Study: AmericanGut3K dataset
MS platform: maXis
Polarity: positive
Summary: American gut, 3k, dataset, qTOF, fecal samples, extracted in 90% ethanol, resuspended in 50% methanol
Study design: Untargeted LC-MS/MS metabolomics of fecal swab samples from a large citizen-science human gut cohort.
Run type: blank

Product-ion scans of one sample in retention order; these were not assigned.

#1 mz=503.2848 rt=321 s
INTENSE (above 30% of base peak):
503.2794
MODERATE (10-30%):
319.2048, 397.1979, 457.2679
FAINT (below 10%):
98.0598, 209.0477, 301.0688, 344.2803, 354.9749, 440.1677, 453.9405, 484.9478

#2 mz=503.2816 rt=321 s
INTENSE (above 30% of base peak):
503.2792
MODERATE (10-30%):
164.9165, 191.0472, 457.2422, 458.2749, 501.1443
FAINT (below 10%):
87.0449, 89.0461, 117.0935, 255.0053, 286.1226, 294.0988, 309.0205, 331.1841, 373.2501, 399.2249, 416.2266, 501.2577

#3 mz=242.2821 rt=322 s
INTENSE (above 30% of base peak):
242.2819
MODERATE (10-30%):
85.0986
FAINT (below 10%):
148.1193, 148.9736, 177.9826, 199.2284, 205.1583, 211.9310

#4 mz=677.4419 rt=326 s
INTENSE (above 30% of base peak):
677.4468
MODERATE (10-30%):
674.5083
FAINT (below 10%):
83.0213, 118.0815, 129.0463, 226.9101, 269.0186, 269.9942, 271.1466, 421.1200, 496.0127, 575.0131, 617.1105, 631.9969, 652.0520, 657.4769, 663.4383, 675.5084

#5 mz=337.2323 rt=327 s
INTENSE (above 30% of base peak):
337.2322
MODERATE (10-30%):
273.2256, 335.1674
FAINT (below 10%):
79.0497, 112.9988, 115.0731, 125.0189, 137.0553, 147.1115, 181.1601, 189.0031, 195.1163, 230.2139, 248.1703, 270.9182, 276.1512, 277.0053, 335.2992

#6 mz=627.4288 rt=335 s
INTENSE (above 30% of base peak):
624.0309
MODERATE (10-30%):
227.9254, 247.9244, 267.9381, 289.9583, 623.0314, 625.0181, 625.2661
FAINT (below 10%):
117.0841, 228.9056, 239.9510, 289.8969, 309.9475, 375.9804, 477.9790, 501.1151, 542.0065, 623.1188

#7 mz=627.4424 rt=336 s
INTENSE (above 30% of base peak):
624.0315, 625.0472
MODERATE (10-30%):
88.0462, 98.9877, 142.0944, 225.9777, 245.9323, 260.1698, 332.9473, 354.9472, 358.4056, 457.9900, 543.0272, 568.3264, 623.0319, 625.2653, 625.6697
FAINT (below 10%):
204.1456

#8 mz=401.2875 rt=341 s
INTENSE (above 30% of base peak):
401.2831
MODERATE (10-30%):
115.9585, 227.9589, 233.0081, 356.9968, 399.2501
FAINT (below 10%):
125.0200, 164.9520, 212.1194, 307.1931, 308.0600, 335.1345, 335.9883, 343.1980, 386.9969, 399.2195

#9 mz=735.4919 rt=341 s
INTENSE (above 30% of base peak):
735.4847
FAINT (below 10%):
252.9412, 264.7829, 319.0708, 349.0633, 349.2422, 355.0149, 431.2455, 467.3320, 499.1116, 563.4768, 589.3332, 611.0048, 695.9969, 700.4407, 732.5892, 733.3149

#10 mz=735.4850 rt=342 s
INTENSE (above 30% of base peak):
735.4894
MODERATE (10-30%):
407.2410, 552.0911, 613.0875, 635.7749, 732.5407
FAINT (below 10%):
133.9643, 154.9886, 184.0646, 418.8809, 568.4865, 570.9948, 583.1417, 607.1952, 693.0078, 693.1078, 694.9536, 728.8795

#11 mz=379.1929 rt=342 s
INTENSE (above 30% of base peak):
379.1879
MODERATE (10-30%):
89.0553, 235.1601, 313.2123
FAINT (below 10%):
195.1297, 225.2213, 239.1447, 281.0162, 294.7994, 339.1267

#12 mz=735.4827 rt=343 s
INTENSE (above 30% of base peak):
735.4820
MODERATE (10-30%):
86.0978, 302.1512, 415.1985
FAINT (below 10%):
164.9296, 365.0653, 417.6980, 429.2873, 432.2488, 437.1890, 545.0724, 567.3029, 631.1432, 644.2963, 665.8105, 719.0431, 731.5261
